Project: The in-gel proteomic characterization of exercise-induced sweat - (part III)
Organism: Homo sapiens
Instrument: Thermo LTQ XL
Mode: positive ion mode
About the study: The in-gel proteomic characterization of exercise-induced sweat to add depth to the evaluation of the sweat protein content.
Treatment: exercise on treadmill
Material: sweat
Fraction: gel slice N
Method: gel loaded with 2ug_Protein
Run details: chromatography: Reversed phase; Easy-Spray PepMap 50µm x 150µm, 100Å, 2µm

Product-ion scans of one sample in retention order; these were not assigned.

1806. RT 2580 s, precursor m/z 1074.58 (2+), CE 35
dominant [30-100%]:
1041.73; 954.74; 1420.79; 1194.54
intermediate [10-30%]:
1204.75; 728.38; 1107.47; 1519.97; 1042.85; 1176.50; 955.74; 944.57; 1056.92; 1305.83; 1421.94; 1930.90; 1632.89
minor [0-10%]:
1402.85; 611.24; 1195.70; 710.33; 1306.91

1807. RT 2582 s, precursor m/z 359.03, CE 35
dominant [30-100%]:
341.00
intermediate [10-30%]:
269.96; 269.02
minor [0-10%]:
326.99; 271.07; 315.07; 358.89; 286.98; 339.14; 341.99; 288.01

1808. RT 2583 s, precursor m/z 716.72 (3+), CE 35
dominant [30-100%]:
697.94; 657.08; 698.94
intermediate [10-30%]:
669.89; 699.56; 656.12; 602.99; 830.52; 696.50; 658.33; 602.13; 679.60; 681.11; 622.79; 808.14; 680.41; 677.43; 653.30; 425.35; 728.36; 654.30; 686.35

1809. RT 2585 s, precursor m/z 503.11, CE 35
dominant [30-100%]:
281.12
intermediate [10-30%]:
415.17; 485.08; 484.32; 221.20; 341.17
minor [0-10%]:
298.63; 486.04; 265.04; 467.03; 459.11; 502.74; 442.82; 482.97

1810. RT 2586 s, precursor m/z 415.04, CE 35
dominant [30-100%]:
327.00
intermediate [10-30%]:
344.78; 397.03
minor [0-10%]:
396.17; 399.33

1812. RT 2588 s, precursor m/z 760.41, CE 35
dominant [30-100%]:
629.44; 611.46
intermediate [10-30%]:
742.25; 383.13; 443.10; 610.81; 593.42
minor [0-10%]:
601.38; 530.23; 741.22; 628.80; 721.91; 713.92; 743.16; 546.30; 723.73; 666.71; 645.66; 700.77; 583.29; 496.17; 724.43

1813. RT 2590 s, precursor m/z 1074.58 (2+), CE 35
dominant [30-100%]:
954.60; 1041.69; 1420.82; 1194.53; 1042.63; 728.47; 1056.58; 1204.84
intermediate [10-30%]:
1055.20; 1421.89; 1107.44; 1306.05; 955.81; 1089.63; 1008.53; 1176.93; 1520.00; 939.17; 1058.30; 1402.89; 1632.98; 1176.26

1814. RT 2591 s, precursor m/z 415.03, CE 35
dominant [30-100%]:
327.05
intermediate [10-30%]:
397.13
minor [0-10%]:
344.87; 396.35; 399.17

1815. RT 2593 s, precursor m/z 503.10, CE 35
dominant [30-100%]:
281.18; 415.09
intermediate [10-30%]:
485.22; 341.09; 484.40
minor [0-10%]:
298.52; 466.70; 221.07; 483.23; 444.21; 409.10; 458.43

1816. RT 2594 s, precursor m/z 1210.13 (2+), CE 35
dominant [30-100%]:
1191.63; 1192.78; 1135.70; 1164.98; 1282.28; 1079.68; 1905.17; 1126.02; 1165.86
intermediate [10-30%]:
974.62; 746.46; 958.92; 1731.35; 1362.28; 1088.48; 1108.80; 900.10; 1046.15; 858.00; 1118.29; 911.30; 602.50

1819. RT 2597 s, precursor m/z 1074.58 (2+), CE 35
dominant [30-100%]:
1041.71; 1420.73; 954.79; 1194.67; 1205.00; 1056.66
intermediate [10-30%]:
1107.30; 1055.69; 1042.84; 1305.87; 1038.10; 1421.44; 1054.79; 1520.00; 990.60; 1028.75; 959.79; 1058.14; 907.75; 1099.69; 560.45; 430.62

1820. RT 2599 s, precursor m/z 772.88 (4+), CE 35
dominant [30-100%]:
918.03; 754.74; 894.31; 740.28; 734.22; 753.91
intermediate [10-30%]:
912.19; 1051.46; 338.32; 1203.40; 871.35; 856.65; 796.28; 752.72; 409.43; 1202.75; 755.50; 728.58; 802.14; 713.20; 759.20; 742.60

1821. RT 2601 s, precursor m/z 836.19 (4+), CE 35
dominant [30-100%]:
818.06; 822.85; 1008.96; 822.03; 758.56; 1009.88; 817.05; 759.43; 803.30; 800.81; 780.41
intermediate [10-30%]:
1204.43; 765.29; 881.12; 777.00; 596.56; 605.80; 710.72; 804.16; 379.88; 947.88; 815.88

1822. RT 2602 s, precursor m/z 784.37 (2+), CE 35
dominant [30-100%]:
765.71; 766.67; 1121.71; 747.93; 724.98; 737.95; 717.42; 720.40; 669.83; 554.34; 691.56
intermediate [10-30%]:
701.46; 977.61; 851.43; 830.56; 724.01; 620.63; 736.27; 668.57; 1103.80; 672.41; 838.81

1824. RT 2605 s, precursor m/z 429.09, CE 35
dominant [30-100%]:
341.09
minor [0-10%]:
411.03; 358.90; 358.25; 319.02

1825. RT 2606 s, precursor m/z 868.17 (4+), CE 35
dominant [30-100%]:
943.79; 817.91
intermediate [10-30%]:
849.79; 981.45; 850.80; 813.32
minor [0-10%]:
929.50; 808.79; 1015.09; 831.93; 814.18; 624.49; 847.78; 840.02; 642.44; 928.15; 819.99; 606.43; 804.27; 753.99; 827.84; 829.82

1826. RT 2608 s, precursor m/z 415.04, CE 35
dominant [30-100%]:
327.02
intermediate [10-30%]:
397.16; 344.74
minor [0-10%]:
396.38; 399.19

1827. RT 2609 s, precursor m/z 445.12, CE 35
dominant [30-100%]:
429.13; 426.75
intermediate [10-30%]:
341.12; 427.41
minor [0-10%]:
398.94; 385.96; 409.05; 358.41; 401.21; 416.66; 425.01; 331.15; 444.78

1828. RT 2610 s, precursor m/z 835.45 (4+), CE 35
dominant [30-100%]:
817.79; 817.09; 775.91; 758.45; 765.92; 816.07; 798.90; 815.02; 1008.74; 743.45; 803.71; 822.71; 800.08; 765.30
intermediate [10-30%]:
771.67; 720.59; 759.38; 780.32; 803.10; 792.11; 721.38; 813.59

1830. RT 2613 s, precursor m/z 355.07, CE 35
dominant [30-100%]:
267.02
intermediate [10-30%]:
284.96
minor [0-10%]:
336.90; 339.13

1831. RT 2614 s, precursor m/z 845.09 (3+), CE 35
dominant [30-100%]:
773.96; 1160.20; 1098.62; 1099.24
intermediate [10-30%]:
1160.84; 871.63; 338.22; 991.69; 1089.59; 1090.26; 823.14
minor [0-10%]:
742.56; 767.95; 827.06; 826.45; 896.33; 813.92; 789.40; 897.23; 522.27; 761.93; 1180.09

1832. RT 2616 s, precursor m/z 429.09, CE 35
dominant [30-100%]:
341.03
minor [0-10%]:
358.84; 411.14; 318.90; 357.98; 410.38

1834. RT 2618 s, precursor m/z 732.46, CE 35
dominant [30-100%]:
567.42; 714.13; 496.27
intermediate [10-30%]:
468.51; 695.78; 685.91; 721.97; 617.76; 673.08
minor [0-10%]:
539.43; 454.26; 383.43; 382.83; 711.68; 712.92; 715.18; 687.91; 608.52; 672.21; 522.30; 653.57; 451.28

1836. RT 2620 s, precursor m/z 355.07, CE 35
dominant [30-100%]:
267.03
intermediate [10-30%]:
284.87
minor [0-10%]:
337.13; 339.19

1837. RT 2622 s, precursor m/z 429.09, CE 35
dominant [30-100%]:
341.04
minor [0-10%]:
411.02; 358.86; 319.02; 358.20

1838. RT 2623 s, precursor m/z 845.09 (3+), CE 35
dominant [30-100%]:
1160.45; 774.01; 1098.60
intermediate [10-30%]:
826.80; 827.69; 1099.28; 823.06; 871.56; 1063.41; 809.06
minor [0-10%]:
789.41; 775.92; 338.17; 1090.07; 742.54; 725.26; 764.78; 762.13; 896.53; 1161.49; 1151.46; 708.88

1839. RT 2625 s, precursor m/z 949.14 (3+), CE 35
dominant [30-100%]:
1160.50
minor [0-10%]:
1267.57; 509.25; 1151.49; 882.03; 1217.36; 1216.69

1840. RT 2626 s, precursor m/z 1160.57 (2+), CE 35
dominant [30-100%]:
1321.85; 1557.98; 1558.96; 998.56; 742.60; 1420.76; 899.64; 1322.87; 1142.76; 999.50; 1421.99; 1742.13; 871.75
intermediate [10-30%]:
1141.82; 1671.07; 1116.67; 970.51; 743.55; 1577.77; 578.39; 1578.74; 1062.68

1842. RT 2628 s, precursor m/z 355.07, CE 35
dominant [30-100%]:
266.97
intermediate [10-30%]:
284.91
minor [0-10%]:
337.05; 339.20

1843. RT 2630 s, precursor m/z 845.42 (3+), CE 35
dominant [30-100%]:
774.01; 1098.77; 1160.10; 827.26; 826.47
intermediate [10-30%]:
1160.86; 730.92; 767.98; 809.14; 991.39; 825.54; 1089.67; 801.72; 896.83; 828.27; 815.83; 708.88; 824.51; 750.84; 747.68; 1180.33; 338.27

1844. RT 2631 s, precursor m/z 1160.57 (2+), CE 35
dominant [30-100%]:
1142.09; 1557.88; 1322.71; 1558.93; 1321.76; 1142.86; 899.57; 1128.27; 998.51; 742.60; 871.43; 1422.13
intermediate [10-30%]:
1420.84; 1143.55; 999.55; 981.83; 970.67; 1135.18; 1119.81; 1117.07; 1075.85; 1085.18

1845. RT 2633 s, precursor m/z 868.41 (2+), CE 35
dominant [30-100%]:
944.07; 817.99; 849.71; 943.42; 624.45; 831.94
intermediate [10-30%]:
850.42; 929.55; 813.28; 753.91; 1106.53; 819.57; 813.91; 844.95; 938.23; 742.27; 822.70; 823.80; 853.10; 727.97; 1015.17; 855.51

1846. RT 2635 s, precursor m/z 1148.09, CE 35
dominant [30-100%]:
1116.93; 1116.21
intermediate [10-30%]:
1108.51; 1107.58; 1130.67; 1131.55
minor [0-10%]:
1117.71; 1125.39; 1091.18; 992.61; 1098.63; 1121.79; 1126.39; 1048.99; 987.00; 1089.04; 937.78; 878.52; 962.15; 732.72; 1110.89; 1067.92

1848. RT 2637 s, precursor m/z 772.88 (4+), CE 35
dominant [30-100%]:
918.14; 754.97; 912.09; 734.14; 338.27; 871.55; 742.52
intermediate [10-30%]:
755.88; 701.27; 754.16; 966.65; 685.53; 1203.15; 1284.46; 752.83; 1060.14; 695.56; 522.23; 966.02; 736.99; 740.32; 807.65

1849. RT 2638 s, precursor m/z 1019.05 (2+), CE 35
dominant [30-100%]:
1000.63; 986.46
intermediate [10-30%]:
1111.69; 926.63; 945.20; 813.43; 1001.58; 587.58; 983.08; 985.65; 831.51; 1351.43; 1193.36; 982.29; 624.24; 888.65; 902.77; 582.49; 850.14; 890.85; 700.48; 1465.75

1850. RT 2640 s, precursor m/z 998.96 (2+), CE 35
dominant [30-100%]:
980.39; 981.16; 1400.74; 871.78; 1031.57; 979.42; 972.39; 883.30; 976.77; 1287.79; 1180.52; 966.15; 1126.33; 1014.43
intermediate [10-30%]:
894.82; 936.88; 1141.69; 1269.78; 958.89; 1850.88; 787.37; 960.75

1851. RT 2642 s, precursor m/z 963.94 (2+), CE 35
dominant [30-100%]:
945.38; 946.44; 782.44; 906.62; 1270.75; 927.70; 934.11; 1045.42; 871.17; 938.72; 790.77; 1061.74; 773.95; 828.16; 942.87
intermediate [10-30%]:
715.55; 944.39; 880.51; 1159.63; 954.24; 745.03; 848.86

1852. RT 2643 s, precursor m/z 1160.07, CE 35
dominant [30-100%]:
1142.64; 1141.55; 998.62; 1116.50
intermediate [10-30%]:
1138.60; 1124.05; 899.67; 1071.87; 1085.72; 1091.69; 1065.99; 1100.08; 1124.83; 1051.67; 522.74; 871.51; 1132.51; 1140.84; 1100.97; 1110.61; 780.72; 563.38

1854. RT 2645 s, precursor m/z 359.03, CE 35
dominant [30-100%]:
340.93
intermediate [10-30%]:
269.98; 269.04
minor [0-10%]:
327.13; 358.72; 270.95; 267.93; 287.15; 341.99; 317.96; 342.96; 323.21; 338.98; 330.16

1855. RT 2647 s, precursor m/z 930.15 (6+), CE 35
dominant [30-100%]:
907.01; 1205.43; 912.15; 858.30; 1129.15; 903.69; 908.01; 1144.25; 758.46; 870.76
intermediate [10-30%]:
911.28; 981.06; 1061.82; 1133.44; 816.05; 1161.99; 912.98; 896.53; 1110.62; 1138.13; 899.97; 946.96

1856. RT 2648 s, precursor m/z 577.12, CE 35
dominant [30-100%]:
558.98
intermediate [10-30%]:
541.11; 518.22; 463.04; 530.84; 557.19; 355.18; 558.14; 281.02; 517.57; 577.02
minor [0-10%]:
415.25; 221.38; 560.28; 488.89; 441.27; 556.55; 533.07; 516.70; 488.24; 513.75; 564.70

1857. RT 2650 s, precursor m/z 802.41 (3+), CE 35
dominant [30-100%]:
1115.65
intermediate [10-30%]:
968.62; 469.37; 1042.21; 783.88; 904.27; 967.99; 547.92; 1106.53; 939.62
minor [0-10%]:
790.16; 723.84; 597.43; 959.51; 1114.75; 733.18; 1041.59; 784.76; 1196.76; 322.26; 580.34; 667.38

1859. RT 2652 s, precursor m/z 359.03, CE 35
dominant [30-100%]:
341.01
intermediate [10-30%]:
270.09; 269.12; 326.91
minor [0-10%]:
271.08; 342.14; 358.85; 268.27; 343.09; 317.83; 314.37

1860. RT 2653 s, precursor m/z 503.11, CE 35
dominant [30-100%]:
281.05; 485.05
intermediate [10-30%]:
415.09; 341.07
minor [0-10%]:
221.12; 298.37; 484.29; 459.21; 466.68; 502.81; 457.03; 483.09; 458.59; 486.06

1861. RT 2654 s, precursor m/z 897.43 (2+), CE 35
dominant [30-100%]:
831.44; 878.59; 745.34; 879.34; 1519.84; 858.56; 1158.70; 796.05
intermediate [10-30%]:
1026.59; 868.85; 1049.30; 876.56; 1044.71; 782.66; 751.90; 869.83; 587.21; 797.09; 778.46; 780.46; 850.94; 936.43

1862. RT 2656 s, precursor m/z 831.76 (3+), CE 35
dominant [30-100%]:
999.27; 963.88; 1055.82; 813.42; 812.50; 1112.29
intermediate [10-30%]:
890.02; 814.09; 716.91; 782.39; 810.90; 751.53; 820.66; 794.92; 516.35; 785.48; 1205.74; 990.68; 793.99; 636.10; 816.39; 567.27

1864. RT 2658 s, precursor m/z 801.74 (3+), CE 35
dominant [30-100%]:
1115.07; 968.26; 1115.75
intermediate [10-30%]:
904.13; 939.61; 547.83; 469.27; 1041.57; 783.61; 724.10; 1106.49; 784.25; 604.60; 597.43; 1042.18; 632.85
minor [0-10%]:
959.54; 756.33; 895.30; 732.93; 765.89; 1052.80

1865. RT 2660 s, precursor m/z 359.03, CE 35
dominant [30-100%]:
340.99
intermediate [10-30%]:
269.14; 270.01; 327.00
minor [0-10%]:
271.08; 268.16; 359.08; 245.23; 341.98; 330.48; 323.09; 286.96; 315.13; 331.24; 317.95; 299.05

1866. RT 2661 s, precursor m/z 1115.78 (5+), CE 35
dominant [30-100%]:
1103.27; 1343.47; 1099.81; 1096.31; 1099.02; 964.27
intermediate [10-30%]:
1257.07; 1131.41; 1445.98; 1266.14; 1235.36; 1043.47; 1200.34; 943.06; 1228.93; 1220.59; 1273.03; 1097.56; 1056.42; 1171.63; 845.27; 1073.20

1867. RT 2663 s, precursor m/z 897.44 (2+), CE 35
dominant [30-100%]:
878.71; 860.83; 879.57; 782.99; 868.95
intermediate [10-30%]:
870.10; 1132.20; 858.73; 762.18; 857.85; 798.56; 1020.17; 837.36; 824.31; 784.08; 802.79; 1033.28; 951.21; 779.28; 852.35; 861.55; 795.84

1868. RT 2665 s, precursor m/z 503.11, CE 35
dominant [30-100%]:
281.03
intermediate [10-30%]:
415.16; 485.06; 341.04
minor [0-10%]:
484.26; 221.07; 483.16; 466.96; 443.04; 265.04; 456.67; 298.34; 408.79; 502.92

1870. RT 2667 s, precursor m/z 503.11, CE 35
dominant [30-100%]:
281.13
intermediate [10-30%]:
415.08; 485.00
minor [0-10%]:
484.30; 341.10; 221.22; 298.42; 482.87; 444.11; 467.04; 388.80; 299.05

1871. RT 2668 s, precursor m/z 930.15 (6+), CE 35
dominant [30-100%]:
1138.20; 1157.81; 1205.29; 882.11; 1133.43; 911.66; 902.94; 872.35; 898.17; 865.42; 1220.16; 870.79; 912.52; 758.58; 910.79; 1110.58; 915.18; 847.48; 910.06; 918.35; 917.65; 920.92

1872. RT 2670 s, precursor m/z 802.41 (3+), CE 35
dominant [30-100%]:
1115.45; 784.00; 968.27
intermediate [10-30%]:
547.93; 904.41; 766.15; 969.15; 1106.84; 939.81; 784.98; 1042.01; 469.36; 751.30; 790.11; 781.85; 632.79; 687.52; 789.33; 688.41; 724.38; 782.84
minor [0-10%]:
742.66

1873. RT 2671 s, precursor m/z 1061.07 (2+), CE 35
dominant [30-100%]:
1264.80; 1265.81
intermediate [10-30%]:
855.50; 838.42; 1266.81; 1377.71
minor [0-10%]:
1043.35; 839.58; 1378.66; 856.62; 725.31; 1042.46; 767.34; 1379.70; 1605.82; 743.78; 837.53; 1193.89; 625.34

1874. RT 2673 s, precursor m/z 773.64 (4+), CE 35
dominant [30-100%]:
912.30; 755.01; 918.72; 918.09; 734.51; 338.16; 894.48; 871.78; 1109.85; 966.32; 740.46; 742.63; 1160.67; 756.06
intermediate [10-30%]:
1202.94; 685.54; 713.64; 1051.65; 658.89; 850.70; 888.49; 1284.24

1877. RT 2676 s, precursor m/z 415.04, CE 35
dominant [30-100%]:
327.08
intermediate [10-30%]:
397.00; 344.82
minor [0-10%]:
396.22; 399.15

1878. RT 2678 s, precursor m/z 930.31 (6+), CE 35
dominant [30-100%]:
1205.36; 858.78; 1201.01; 1144.39; 960.84; 1138.36; 912.09; 1183.52; 903.29; 1110.72; 854.12; 758.30; 907.01; 1014.49; 911.36; 998.68; 1176.17; 1133.46; 893.88; 1068.89; 1031.77; 892.23

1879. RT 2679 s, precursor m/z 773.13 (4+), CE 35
dominant [30-100%]:
918.21; 754.57; 755.22; 1203.03; 338.37; 734.08; 678.71; 802.31; 699.86
intermediate [10-30%]:
966.25; 714.02; 1060.83; 752.48; 713.39; 737.31; 912.13; 659.06; 742.52; 753.57; 719.18; 676.22; 1284.55

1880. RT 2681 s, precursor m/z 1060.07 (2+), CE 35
dominant [30-100%]:
1042.08; 1264.91; 1038.99; 1023.75; 1027.29; 995.10; 756.50
intermediate [10-30%]:
960.38; 1022.73; 1020.87; 1001.94; 926.88; 840.34; 736.06; 1091.79; 1264.20; 942.92; 954.67; 672.66; 764.77; 669.17; 1162.47

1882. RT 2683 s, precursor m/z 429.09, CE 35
dominant [30-100%]:
341.17
minor [0-10%]:
358.65; 411.04; 319.00

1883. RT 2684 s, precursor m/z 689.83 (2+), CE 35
dominant [30-100%]:
1100.70; 725.48; 671.15; 672.03; 578.50; 654.17; 953.89; 550.80; 450.36
intermediate [10-30%]:
670.35; 575.18; 669.00; 630.84; 838.47; 541.31; 251.10; 929.46; 1101.74; 1057.71; 626.25; 629.89; 322.35

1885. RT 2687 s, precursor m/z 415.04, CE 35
dominant [30-100%]:
327.00
intermediate [10-30%]:
397.09
minor [0-10%]:
344.84; 396.37; 344.09; 399.17
